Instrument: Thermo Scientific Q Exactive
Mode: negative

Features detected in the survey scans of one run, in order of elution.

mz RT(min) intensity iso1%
390.294 15.01 1.1e5 -
426.960 15.01 1.1e5 -
721.957 15.01 1.1e5 -
318.068 15.02 2.4e5 -
417.321 15.02 2.3e5 -
576.973 15.02 1.2e5 -
322.000 15.02 1.0e5 -
197.048 15.02 5.3e5 -
116.928 15.02 3.5e5 -
227.086 15.02 3.3e5 -
141.967 15.02 2.3e5 -
224.999 15.02 1.7e5 -
183.013 15.02 1.4e5 -
236.015 15.02 1.1e5 -
307.997 15.03 2.6e5 -
215.015 15.03 2.5e5 -
282.957 15.03 1.6e5 -
482.073 15.03 1.2e5 -
468.699 15.03 1.1e5 -
126.905 15.03 6.5e5 -
265.074 15.03 3.4e5 -
267.090 15.03 2.5e5 -
329.987 15.03 2.2e5 -
117.001 15.03 1.6e5 -
258.047 15.03 1.6e5 -
530.006 15.03 1.4e5 -
217.011 15.03 1.0e5 -
400.071 15.03 9.6e4 -
364.960 15.03 9.2e4 -
152.035 15.03 8.9e4 -
222.034 15.04 1.2e5 -
202.015 15.04 1.2e5 -
239.077 15.04 8.5e4 -
123.056 15.04 7.5e4 -
389.290 15.04 3.7e5 -
137.027 15.04 2.3e5 -
197.093 15.04 9.8e4 -
140.960 15.05 5.4e5 -
101.006 15.05 2.2e5 -
123.048 15.05 1.1e5 -
74.024 15.05 9.6e4 -
245.097 15.05 8.6e4 -
140.009 15.05 7.7e4 -
516.950 15.06 1.9e5 -
227.005 15.06 1.6e5 -
176.044 15.06 1.2e5 -
180.037 15.06 6.3e5 -
633.126 15.06 2.8e5 -
316.059 15.06 1.9e5 -
222.030 15.06 1.6e5 -
239.039 15.06 1.6e5 -
313.103 15.06 1.4e5 -
677.090 15.06 1.2e5 -
137.035 15.06 8.2e4 -
166.983 15.07 3.5e5 -
352.212 15.07 2.0e5 -
235.181 15.07 1.7e5 -
365.031 15.07 1.6e5 -
655.107 15.07 1.4e5 -
157.087 15.07 9.7e4 -
250.030 15.07 8.0e4 -
222.915 15.07 6.4e5 -
93.045 15.07 1.5e5 -
100.004 15.07 7.8e4 -
181.086 15.08 1.1e5 -
166.062 15.08 9.6e4 -
199.170 15.09 1.4e5 -
243.083 15.09 1.4e5 -
281.051 15.09 1.2e5 -
85.029 15.09 8.6e4 -
286.973 15.09 5.0e5 -
258.986 15.09 1.8e5 -
448.003 15.09 1.7e5 -
609.960 15.09 1.2e5 -
386.779 15.09 9.3e4 -
508.963 15.09 9.2e4 -
165.022 15.09 8.8e4 -
447.062 15.09 8.3e4 -
340.050 15.09 7.9e4 -
304.851 15.10 2.4e5 -
352.945 15.10 1.7e5 -
257.015 15.10 9.9e4 -
545.971 15.10 7.7e4 -
155.065 15.10 3.3e5 -
76.970 15.10 2.4e5 -
197.993 15.10 1.0e5 -
146.024 15.10 1.0e5 -
98.974 15.11 9.5e4 -
76.039 15.11 9.3e4 -
101.060 15.11 2.3e5 -
223.130 15.11 1.5e5 -
305.199 15.11 7.9e4 -
110.072 15.12 1.0e5 -
260.975 15.12 9.8e4 -
344.958 15.12 9.3e4 -
224.165 15.12 5.9e5 13
328.058 15.12 1.9e5 -
173.957 15.12 1.1e5 -
262.954 15.12 9.6e4 -
150.002 15.12 7.4e4 -
434.948 15.13 1.3e5 -
117.928 15.13 8.9e4 -
222.915 15.14 2.9e5 -
120.016 15.14 2.3e5 -
141.967 15.14 1.7e5 -
78.959 15.14 2.9e5 -
82.003 15.14 2.1e5 -
304.856 15.14 1.3e5 -
327.050 15.14 1.2e5 -
89.024 15.15 2.9e5 -
74.024 15.15 1.2e5 -
152.035 15.15 1.1e5 -
130.060 15.15 7.9e4 -
135.045 15.15 1.4e5 -
176.983 15.16 5.0e5 -
278.000 15.16 2.7e5 -
232.979 15.16 1.7e5 -
320.047 15.16 1.6e5 -
189.012 15.16 9.2e4 -
204.970 15.16 5.1e5 -
101.981 15.16 2.6e5 -
96.969 15.17 3.9e5 -
151.040 15.17 7.9e4 -
293.999 15.17 8.6e4 -
162.940 15.17 7.5e4 -
148.970 15.18 8.3e4 -
281.107 15.19 4.3e5 -
135.971 15.19 1.2e5 -
105.989 15.19 4.1e5 -
101.981 15.19 2.6e5 -
158.988 15.19 2.1e5 -
239.039 15.19 2.1e5 -
138.020 15.20 4.4e5 -
141.073 15.20 2.5e5 -
223.123 15.20 2.1e5 -
195.050 15.20 1.8e5 -
132.030 15.20 1.6e5 -
119.976 15.20 1.4e5 -
200.023 15.20 1.2e5 -
96.960 15.20 1.2e5 -
265.042 15.20 9.5e4 -
98.975 15.20 8.6e4 -
116.972 15.20 1.8e5 -
201.071 15.20 1.4e5 -
120.012 15.20 1.3e5 -
132.923 15.20 1.2e5 -
118.051 15.21 3.2e5 -
115.920 15.21 1.7e5 -
89.024 15.21 3.5e5 -
156.997 15.21 1.9e5 -
237.952 15.21 1.0e5 -
174.954 15.21 7.8e4 -
233.154 15.21 7.8e4 -
140.982 15.21 7.4e4 -
235.953 15.22 2.4e5 -
283.264 15.22 1.8e5 -
228.118 15.22 1.1e5 -
118.926 15.22 1.0e5 -
117.928 15.23 3.9e5 -
154.947 15.23 3.8e5 -
142.074 15.23 1.5e5 -
96.969 15.23 3.8e5 -
96.976 15.23 2.6e5 -
76.970 15.23 2.2e5 -
114.934 15.23 1.8e5 -
95.980 15.23 1.6e5 -
305.068 15.24 4.3e5 -
159.939 15.24 1.3e5 -
73.029 15.24 4.7e5 -
141.072 15.24 3.8e5 -
87.045 15.24 1.5e5 -
160.935 15.24 1.4e5 -
105.989 15.25 5.5e5 -
99.926 15.25 2.5e5 -
138.020 15.25 4.2e5 -
98.024 15.25 2.8e5 -
140.968 15.25 8.3e4 -
157.994 15.26 9.9e4 -
117.019 15.28 1.0e5 -
180.077 15.28 8.3e4 -
100.009 15.28 1.0e5 -
122.024 15.28 7.9e4 -
305.570 15.29 1.4e5 -
85.999 15.29 6.1e5 -
101.060 15.29 2.2e5 -
222.915 15.29 1.0e5 -
141.967 15.29 7.8e4 -
162.960 15.30 8.6e4 -
89.024 15.33 3.1e5 -
115.076 15.33 2.3e5 -
100.985 15.33 1.2e5 -
71.013 15.33 8.3e4 -
138.020 15.34 4.6e5 -
78.959 15.34 3.1e5 -
76.970 15.35 2.0e5 -
144.975 15.35 9.2e4 -
186.103 15.38 1.5e5 -
255.232 15.39 3.4e5 -
270.942 15.39 1.4e5 -
140.961 15.39 4.1e5 -
270.003 15.39 8.5e4 -
89.024 15.40 3.3e5 -
143.107 15.40 2.6e5 -
129.092 15.40 1.4e5 -
106.041 15.41 9.6e4 -
310.934 15.41 9.3e4 -
78.959 15.43 3.1e5 -
228.931 15.48 7.6e4 -
140.965 15.53 2.5e5 -
155.065 15.54 1.4e5 -
112.985 15.59 1.1e5 -
141.071 15.67 5.3e5 -
140.964 15.67 5.2e5 -
282.111 15.68 1.0e5 -
147.067 15.68 9.7e4 -
251.097 15.71 9.3e4 -
221.030 15.71 8.2e4 -
141.069 15.74 4.6e5 -
356.103 15.78 9.2e4 -
293.175 15.79 6.7e5 19
141.070 15.80 4.3e5 -
78.959 15.81 3.6e5 -
535.083 15.84 8.8e4 -
195.905 15.86 1.1e5 -
105.989 15.88 6.5e5 -
134.894 15.88 2.9e5 -
278.000 15.89 4.5e5 -
320.047 15.90 2.4e5 -
247.990 15.90 8.0e4 -
235.953 15.90 3.1e5 -
136.891 15.91 1.0e5 -
134.047 15.93 5.9e5 -
155.065 15.93 1.2e5 -
141.071 15.94 3.1e5 -
78.959 15.95 3.8e5 -
140.963 15.98 3.0e5 -
78.959 15.99 3.5e5 -
141.070 16.00 2.7e5 5
156.998 16.03 1.1e5 -
78.959 16.04 4.0e5 -
306.076 16.05 5.7e5 -
611.144 16.05 6.2e5 -
742.067 16.06 1.3e5 27
612.147 16.08 1.6e5 -
78.959 16.11 4.2e5 -
141.072 16.16 1.7e5 -
78.959 16.16 4.6e5 -
140.963 16.16 2.1e5 -
146.046 16.18 1.1e5 -
141.070 16.19 2.0e5 -
293.486 16.19 1.1e5 -
145.014 16.20 8.8e4 -
78.959 16.23 5.6e5 -
587.978 16.23 2.1e5 33
263.475 16.23 2.0e5 -
320.047 16.23 1.8e5 -
427.025 16.23 9.4e4 -
235.953 16.24 4.2e5 -
140.962 16.24 1.9e5 -
278.000 16.26 4.1e5 -
140.965 16.26 1.4e5 -
356.171 16.26 8.0e4 -
203.023 16.26 2.6e5 -
425.080 16.26 1.9e5 -
141.071 16.26 1.7e5 -
217.003 16.27 1.6e5 -
442.016 16.27 1.3e5 -
481.976 16.27 9.5e4 -
236.952 16.27 4.6e5 -
482.960 16.27 2.6e5 -
195.905 16.27 1.4e5 -
98.972 16.27 1.3e5 -
98.024 16.29 2.2e5 -
134.894 16.29 3.9e5 -
136.024 16.29 1.0e5 -
202.026 16.32 2.0e5 20
521.982 16.32 1.9e5 -
136.891 16.32 1.4e5 -
114.936 16.32 9.2e4 -
115.003 16.33 2.6e5 -
423.029 16.33 1.1e5 -
190.934 16.41 2.2e5 -
122.024 16.41 8.2e4 -
191.102 16.42 2.0e5 -
337.040 16.42 1.5e5 -
193.026 16.42 1.3e5 -
166.014 16.43 1.8e5 -
87.009 16.44 1.9e5 -
193.023 16.46 2.1e5 -
171.102 16.46 1.0e5 -
194.029 16.48 2.4e5 -
147.030 16.48 1.1e5 -
129.019 16.49 1.4e5 -
173.009 16.50 2.0e5 -
85.029 16.50 1.2e5 -
140.964 16.50 1.3e5 -
112.012 16.50 9.1e4 -
294.993 16.54 1.9e5 -
191.102 16.60 2.0e5 -
190.934 16.61 1.9e5 -
140.963 16.61 1.1e5 -
190.937 16.64 1.8e5 -
178.972 16.66 2.5e5 -
155.065 16.69 8.6e4 -
141.071 16.72 1.1e5 -
190.932 16.72 9.5e4 -
140.964 16.77 1.0e5 -
131.034 16.77 8.7e4 -
236.952 16.80 4.2e5 -
141.070 16.81 1.0e5 -
190.934 16.82 1.4e5 -
140.962 16.82 1.0e5 -
131.034 16.83 1.0e5 -
155.065 16.83 8.7e4 -
191.105 16.84 1.3e5 -
195.905 16.85 1.4e5 -
191.103 16.88 1.3e5 -
141.070 16.88 1.0e5 -
213.085 16.90 1.1e5 -
191.106 16.92 1.1e5 -
141.071 16.92 8.2e4 -
132.086 16.94 2.1e5 -
272.883 16.97 8.8e4 -
190.936 16.99 1.3e5 -
140.964 16.99 9.5e4 -
356.171 16.99 1.2e5 -
131.034 16.99 9.3e4 -
191.103 17.06 1.3e5 -
141.070 17.18 8.7e4 -
313.931 17.19 2.1e5 -
191.106 17.20 1.2e5 -
190.937 17.21 1.0e5 -
237.950 17.21 8.7e4 -
131.034 17.22 8.4e4 -
247.989 17.23 2.2e5 -
140.964 17.30 8.2e4 -
145.155 17.31 1.0e5 -
355.977 17.34 7.5e4 -
141.070 17.38 8.0e4 -
145.043 17.39 1.4e5 -
145.155 17.39 1.3e5 -
173.104 17.39 2.0e5 -
227.101 17.42 2.4e5 -
320.047 17.43 2.5e5 -
227.005 17.43 1.0e5 -
154.947 17.47 2.2e5 -
96.977 17.47 7.7e4 -
145.041 17.48 1.5e5 -
146.095 17.48 9.4e4 -
140.962 17.48 7.6e4 -
145.155 17.51 1.2e5 -
241.086 17.52 1.2e5 -
278.999 17.52 7.9e4 -
76.970 17.53 2.0e5 -
145.043 17.53 1.5e5 -
196.994 17.54 2.6e5 -
265.057 17.57 1.5e5 -
145.154 17.60 1.3e5 -
232.979 17.61 1.1e5 -
145.041 17.69 1.2e5 -
145.043 17.72 9.2e4 -
200.023 17.77 1.2e5 -
190.937 17.81 1.1e5 -
190.935 17.89 1.5e5 -
198.983 17.92 1.0e5 -
191.103 17.92 1.7e5 -
216.928 17.92 1.2e5 -
174.946 17.94 4.5e5 -
194.029 17.94 1.7e5 7
254.913 17.94 8.7e4 -
194.946 17.95 2.7e5 -
190.934 17.95 1.7e5 -
252.924 17.95 7.6e4 -
129.055 18.00 4.2e5 -
101.024 18.00 3.9e5 -
111.020 18.00 3.7e5 -
227.086 18.00 2.9e5 -
92.975 18.00 2.2e5 -
143.071 18.00 1.8e5 -
103.040 18.00 1.6e5 -
95.025 18.00 1.6e5 -
149.055 18.00 1.6e5 -
157.087 18.00 1.3e5 -
136.051 18.00 1.3e5 -
169.087 18.00 1.1e5 -
117.055 18.00 9.7e4 -
113.024 18.00 9.6e4 -
100.004 18.00 9.2e4 -
72.993 18.00 8.9e4 -
127.040 18.00 8.0e4 -
